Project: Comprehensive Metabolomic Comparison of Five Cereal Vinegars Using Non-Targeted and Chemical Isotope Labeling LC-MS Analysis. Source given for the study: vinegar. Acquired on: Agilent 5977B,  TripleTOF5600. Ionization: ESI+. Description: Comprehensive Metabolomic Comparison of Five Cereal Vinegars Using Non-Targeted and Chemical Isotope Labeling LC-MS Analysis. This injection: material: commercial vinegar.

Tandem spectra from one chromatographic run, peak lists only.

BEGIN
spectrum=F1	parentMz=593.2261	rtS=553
# m/z (Th)	RelativeIntensity
188.038	24
266.995	12
297.046	7
297.056	8
299.049	8
307.172	15
317.123	20
401.118	17
531.251	17
557.156	30
575.143	7
575.217	100
575.241	16
593.220	26
END

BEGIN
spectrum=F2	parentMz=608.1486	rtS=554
# m/z (Th)	RelativeIntensity
72.082	15
86.097	14
171.148	71
185.161	12
199.145	100
213.162	16
231.170	18
279.172	30
314.024	17
330.241	89
331.027	11
480.068	11
572.121	45
572.150	30
END

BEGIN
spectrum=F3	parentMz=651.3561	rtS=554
# m/z (Th)	RelativeIntensity
86.096	12
199.152	4
279.156	16
279.174	100
297.051	5
355.190	13
375.116	8
375.144	8
375.200	11
437.065	12
END

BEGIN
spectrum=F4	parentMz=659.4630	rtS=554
# m/z (Th)	RelativeIntensity
171.149	15
199.145	54
277.115	13
279.177	26
330.246	100
380.179	75
381.195	60
383.184	5
END

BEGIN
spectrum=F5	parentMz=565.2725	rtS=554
# m/z (Th)	RelativeIntensity
137.045	33
151.074	100
279.172	8
295.063	7
325.073	7
351.097	6
397.067	11
433.089	8
451.103	7
457.090	13
469.103	12
481.112	6
511.094	18
547.162	9
END

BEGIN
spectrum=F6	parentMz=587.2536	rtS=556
# m/z (Th)	RelativeIntensity
159.028	72
173.059	6
215.143	21
279.174	16
301.136	6
305.140	5
309.096	100
449.051	6
467.085	14
497.111	6
509.109	33
523.167	8
551.116	11
569.129	71
END

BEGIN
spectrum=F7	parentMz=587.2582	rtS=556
# m/z (Th)	RelativeIntensity
159.028	38
215.139	39
301.151	11
309.095	56
309.184	11
479.096	17
497.087	18
509.092	21
533.081	14
551.090	20
551.135	24
569.107	46
569.136	100
587.262	13
END

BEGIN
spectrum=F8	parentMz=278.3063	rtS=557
# m/z (Th)	RelativeIntensity
56.051	4
78.043	7
79.053	4
84.046	42
85.050	23
103.059	12
104.063	13
120.083	67
121.084	100
126.946	4
166.080	16
167.089	38
187.098	7
232.108	25
END

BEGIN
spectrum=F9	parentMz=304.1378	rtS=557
# m/z (Th)	RelativeIntensity
67.054	4
69.075	27
70.030	4
88.043	13
98.100	5
111.117	10
113.062	10
156.109	6
172.856	18
172.868	12
230.139	7
258.136	100
268.125	30
END

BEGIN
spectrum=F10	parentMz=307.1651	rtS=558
# m/z (Th)	RelativeIntensity
70.068	39
82.995	10
91.054	30
91.058	8
119.051	15
136.075	46
144.104	100
147.046	12
149.023	3
172.928	3
232.923	4
END

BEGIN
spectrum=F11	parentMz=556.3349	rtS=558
# m/z (Th)	RelativeIntensity
70.068	33
181.093	11
185.174	20
209.094	36
211.147	11
213.153	29
215.138	100
279.139	12
280.140	15
280.172	15
326.149	10
326.167	10
472.238	40
472.260	16
END

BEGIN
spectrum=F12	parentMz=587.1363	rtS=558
# m/z (Th)	RelativeIntensity
70.067	3
215.137	19
467.079	3
479.116	3
491.088	16
497.115	5
509.108	16
515.098	6
527.118	5
533.069	3
533.097	7
551.095	5
569.124	50
587.129	100
END

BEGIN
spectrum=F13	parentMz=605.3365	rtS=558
# m/z (Th)	RelativeIntensity
70.065	19
120.084	11
147.078	26
171.113	3
183.150	20
211.136	9
263.120	7
357.218	100
END

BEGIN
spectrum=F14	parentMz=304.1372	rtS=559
# m/z (Th)	RelativeIntensity
56.967	13
69.074	14
111.111	41
128.102	5
144.102	100
145.103	10
156.105	27
222.099	13
258.143	48
END

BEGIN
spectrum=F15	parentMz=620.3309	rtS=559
# m/z (Th)	RelativeIntensity
322.161	7
450.226	22
503.304	11
620.337	100
END

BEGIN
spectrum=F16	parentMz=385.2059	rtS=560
# m/z (Th)	RelativeIntensity
55.054	5
57.064	5
72.083	12
86.099	7
116.067	4
129.101	16
144.083	11
144.104	8
155.076	9
240.131	8
339.204	100
END

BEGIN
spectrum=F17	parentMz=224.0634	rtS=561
# m/z (Th)	RelativeIntensity
118.999	8
120.001	5
133.010	5
134.017	7
137.967	7
141.935	6
161.953	9
176.978	15
177.961	5
190.018	7
191.008	6
192.000	89
207.031	13
208.035	100
END

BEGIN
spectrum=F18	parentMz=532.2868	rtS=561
# m/z (Th)	RelativeIntensity
70.066	8
72.083	8
86.099	44
120.084	52
175.127	100
287.142	16
END

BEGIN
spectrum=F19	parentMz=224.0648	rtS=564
# m/z (Th)	RelativeIntensity
115.007	8
116.004	7
118.996	14
133.012	14
133.927	10
134.013	19
161.955	11
163.972	10
165.980	11
190.025	14
191.006	14
191.999	100
208.029	82
208.050	13
END

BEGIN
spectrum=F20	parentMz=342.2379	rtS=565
# m/z (Th)	RelativeIntensity
70.068	35
86.098	100
107.054	7
116.072	67
149.008	4
199.174	57
227.168	14
227.185	3
229.161	3
229.173	14
END

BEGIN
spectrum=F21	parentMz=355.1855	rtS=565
# m/z (Th)	RelativeIntensity
70.064	6
73.051	16
138.126	3
139.090	9
164.114	25
211.136	28
211.148	42
212.128	21
215.057	7
250.961	8
266.986	4
266.999	24
309.178	100
319.168	82
END

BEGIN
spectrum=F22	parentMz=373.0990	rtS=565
# m/z (Th)	RelativeIntensity
73.047	36
75.048	21
180.956	16
211.141	13
250.986	22
252.969	26
267.000	14
268.013	19
268.993	100
283.047	17
309.176	10
355.177	38
357.061	11
357.076	39
END

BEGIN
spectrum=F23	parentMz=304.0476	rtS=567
# m/z (Th)	RelativeIntensity
72.938	25
86.095	26
111.992	23
140.017	79
154.027	32
158.025	100
158.113	44
172.857	22
186.017	30
194.024	36
212.035	43
230.043	25
244.032	40
258.041	83
END

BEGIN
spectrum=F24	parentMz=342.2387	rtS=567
# m/z (Th)	RelativeIntensity
70.066	31
86.098	88
116.073	49
140.988	10
153.062	15
199.179	100
227.169	15
227.184	20
229.149	9
229.157	9
244.113	13
END

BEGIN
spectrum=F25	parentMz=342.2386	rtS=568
# m/z (Th)	RelativeIntensity
70.062	4
70.070	11
86.098	100
116.071	67
182.988	2
199.182	84
227.181	15
229.155	9
END

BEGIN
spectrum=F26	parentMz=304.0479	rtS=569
# m/z (Th)	RelativeIntensity
56.944	25
72.933	23
140.015	95
142.030	21
156.101	39
158.026	100
158.111	45
212.033	97
230.125	20
230.138	84
244.018	21
258.027	21
258.043	82
258.144	43
END

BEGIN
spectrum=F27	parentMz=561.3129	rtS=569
# m/z (Th)	RelativeIntensity
152.066	20
170.083	14
188.089	29
215.140	100
235.137	30
265.153	23
283.170	30
293.147	55
329.172	16
477.269	55
507.266	46
507.302	18
543.278	17
561.308	25
END

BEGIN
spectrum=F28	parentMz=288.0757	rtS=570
# m/z (Th)	RelativeIntensity
56.966	5
122.029	10
170.048	100
214.074	22
242.075	43
246.854	14
260.077	10
END

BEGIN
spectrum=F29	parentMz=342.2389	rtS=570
# m/z (Th)	RelativeIntensity
70.068	44
86.098	95
116.072	95
153.065	5
166.070	8
199.179	100
227.176	50
229.153	43
END

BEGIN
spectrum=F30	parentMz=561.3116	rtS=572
# m/z (Th)	RelativeIntensity
70.070	14
188.088	22
215.139	100
235.145	26
265.147	20
265.162	17
283.167	38
293.140	20
301.175	14
311.161	29
347.195	13
477.265	34
507.274	37
561.318	20
END

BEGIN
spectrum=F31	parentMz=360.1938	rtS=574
# m/z (Th)	RelativeIntensity
56.054	5
70.068	66
120.082	25
174.078	9
181.096	7
201.108	5
213.126	28
217.137	48
229.151	100
231.120	3
245.132	23
249.132	8
342.185	7
360.189	20
END

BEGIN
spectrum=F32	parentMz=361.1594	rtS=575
# m/z (Th)	RelativeIntensity
69.034	4
70.070	6
71.053	4
86.095	6
100.041	18
105.057	6
128.067	7
174.076	56
202.069	100
214.122	7
229.156	5
230.064	47
230.158	27
END

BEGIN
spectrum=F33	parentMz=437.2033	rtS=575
# m/z (Th)	RelativeIntensity
72.082	15
120.068	8
120.078	25
142.081	12
142.090	12
149.022	15
166.081	27
177.098	23
187.102	100
188.095	10
189.101	7
215.101	20
223.112	8
226.161	55
END

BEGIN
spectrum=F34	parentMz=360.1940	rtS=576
# m/z (Th)	RelativeIntensity
56.049	6
70.067	65
104.056	18
120.078	6
201.100	25
213.122	24
217.132	23
229.155	100
245.128	3
360.196	11
END

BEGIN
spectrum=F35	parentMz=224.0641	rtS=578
# m/z (Th)	RelativeIntensity
97.967	5
119.999	10
133.922	5
134.014	16
137.965	7
141.935	7
149.919	5
162.967	8
165.985	25
190.026	6
191.003	17
192.003	72
207.031	21
208.032	100
END

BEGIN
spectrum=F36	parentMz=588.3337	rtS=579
# m/z (Th)	RelativeIntensity
86.099	24
143.119	21
157.132	40
185.125	27
242.148	24
327.231	32
353.232	9
355.228	36
386.203	10
469.275	11
469.299	10
553.307	8
570.301	21
588.333	100
END

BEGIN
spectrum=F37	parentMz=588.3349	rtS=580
# m/z (Th)	RelativeIntensity
86.100	14
157.128	69
185.130	34
216.108	26
217.073	63
234.108	23
242.150	33
263.109	12
355.217	24
386.194	10
469.277	11
570.287	24
570.346	18
588.332	100
END

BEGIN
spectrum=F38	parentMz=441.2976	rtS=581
# m/z (Th)	RelativeIntensity
70.071	15
110.071	6
130.083	3
186.090	11
441.293	100
END

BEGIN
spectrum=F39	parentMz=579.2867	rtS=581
# m/z (Th)	RelativeIntensity
70.065	3
202.126	11
221.069	12
245.126	9
246.135	12
301.134	26
301.154	24
335.155	27
374.217	11
541.108	5
561.302	38
579.278	100
END

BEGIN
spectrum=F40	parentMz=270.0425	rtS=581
# m/z (Th)	RelativeIntensity
55.056	9
56.944	11
72.938	12
82.958	9
124.969	13
128.958	7
134.982	13
134.991	10
136.969	8
138.982	10
164.992	7
192.992	13
211.004	100
229.013	40
END

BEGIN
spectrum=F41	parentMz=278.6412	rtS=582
# m/z (Th)	RelativeIntensity
57.072	2
65.041	3
84.083	3
91.058	3
120.079	4
121.028	9
121.086	3
130.062	3
130.086	4
140.919	2
149.023	100
173.056	2
201.046	13
235.107	3
END

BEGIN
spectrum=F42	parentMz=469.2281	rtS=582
# m/z (Th)	RelativeIntensity
70.063	13
70.068	9
72.083	21
84.042	16
102.058	28
116.071	51
191.071	5
197.135	69
225.122	16
227.104	100
317.099	19
354.152	7
END

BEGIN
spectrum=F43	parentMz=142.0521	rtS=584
# m/z (Th)	RelativeIntensity
55.058	5
55.938	64
56.946	100
56.968	54
71.935	6
71.957	3
72.936	10
72.942	8
79.974	9
81.992	15
108.008	14
END

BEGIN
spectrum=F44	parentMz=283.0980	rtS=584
# m/z (Th)	RelativeIntensity
56.967	32
96.999	9
98.058	7
122.029	16
140.042	29
140.075	6
152.039	7
162.912	9
170.051	100
188.056	32
232.081	11
242.063	13
242.088	8
253.160	9
END

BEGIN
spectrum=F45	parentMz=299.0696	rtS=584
# m/z (Th)	RelativeIntensity
86.098	13
112.979	13
140.015	52
158.026	65
181.042	25
195.021	17
205.011	20
211.092	31
235.047	14
250.981	56
253.060	34
267.014	62
281.050	20
283.049	100
END

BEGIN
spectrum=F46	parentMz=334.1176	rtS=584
# m/z (Th)	RelativeIntensity
56.965	17
70.068	6
71.955	4
72.084	4
108.009	8
152.042	12
170.048	100
170.062	16
214.076	68
232.098	7
242.073	91
262.093	31
274.100	12
334.116	100
END

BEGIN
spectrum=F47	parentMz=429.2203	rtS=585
# m/z (Th)	RelativeIntensity
120.074	4
156.885	5
170.050	7
173.125	5
226.104	100
229.152	15
229.170	4
241.973	4
383.159	15
END

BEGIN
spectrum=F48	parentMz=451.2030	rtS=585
# m/z (Th)	RelativeIntensity
156.062	14
158.074	18
174.070	11
176.069	28
225.156	17
243.152	13
246.121	27
248.091	100
285.172	14
313.177	33
359.169	35
359.195	16
385.194	61
431.201	65
END

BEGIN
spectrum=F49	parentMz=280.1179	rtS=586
# m/z (Th)	RelativeIntensity
89.039	20
105.037	6
117.027	4
117.037	10
121.032	12
122.035	17
145.030	27
149.023	100
150.027	84
177.055	26
181.073	6
184.041	7
195.040	8
201.049	12
END

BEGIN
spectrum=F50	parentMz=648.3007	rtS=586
# m/z (Th)	RelativeIntensity
127.039	11
170.046	34
242.070	45
271.080	12
307.091	13
342.039	18
373.164	39
415.110	20
445.171	100
445.195	42
445.218	8
487.166	6
648.297	29
END

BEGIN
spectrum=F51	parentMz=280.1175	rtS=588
# m/z (Th)	RelativeIntensity
93.032	10
121.027	17
122.035	18
135.018	7
145.028	10
149.021	99
150.025	100
160.005	9
167.031	7
177.055	10
195.037	12
201.049	10
202.040	12
202.057	6
END

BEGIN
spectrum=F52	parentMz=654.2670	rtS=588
# m/z (Th)	RelativeIntensity
636.174	100
END

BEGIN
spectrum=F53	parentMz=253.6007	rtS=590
# m/z (Th)	RelativeIntensity
70.068	46
84.042	27
91.053	23
121.993	17
152.064	19
180.905	28
183.069	28
184.082	36
185.078	29
197.078	30
197.107	30
198.091	100
199.104	67
226.092	32
END

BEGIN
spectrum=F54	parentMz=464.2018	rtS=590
# m/z (Th)	RelativeIntensity
70.064	8
70.072	20
116.070	3
120.082	78
151.078	8
188.091	100
249.126	79
428.131	7
END

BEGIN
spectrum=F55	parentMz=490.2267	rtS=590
# m/z (Th)	RelativeIntensity
219.106	4
247.107	2
266.092	6
303.135	2
322.128	9
322.146	4
347.157	2
347.173	10
393.153	4
393.175	30
393.196	3
490.225	100
END

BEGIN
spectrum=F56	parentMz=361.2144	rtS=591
# m/z (Th)	RelativeIntensity
86.097	39
87.102	15
189.037	100
189.101	71
199.973	29
204.904	30
283.112	17
END

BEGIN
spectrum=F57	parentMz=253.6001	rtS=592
# m/z (Th)	RelativeIntensity
81.963	47
84.050	36
105.039	13
130.902	44
152.074	48
154.067	32
180.891	70
183.072	70
198.094	100
END

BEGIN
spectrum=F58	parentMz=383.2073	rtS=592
# m/z (Th)	RelativeIntensity
97.062	8
120.078	4
128.061	18
144.095	10
149.097	15
162.072	10
181.099	21
195.111	22
215.142	12
239.174	18
265.157	65
283.170	100
301.176	62
311.168	7
END

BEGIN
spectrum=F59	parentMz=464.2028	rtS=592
# m/z (Th)	RelativeIntensity
70.065	16
120.080	68
186.095	19
188.091	100
249.118	17
249.134	4
277.123	41
299.113	5
END

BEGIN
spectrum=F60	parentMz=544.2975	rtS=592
# m/z (Th)	RelativeIntensity
70.070	3
187.105	26
229.151	100
330.200	29
544.293	22
END
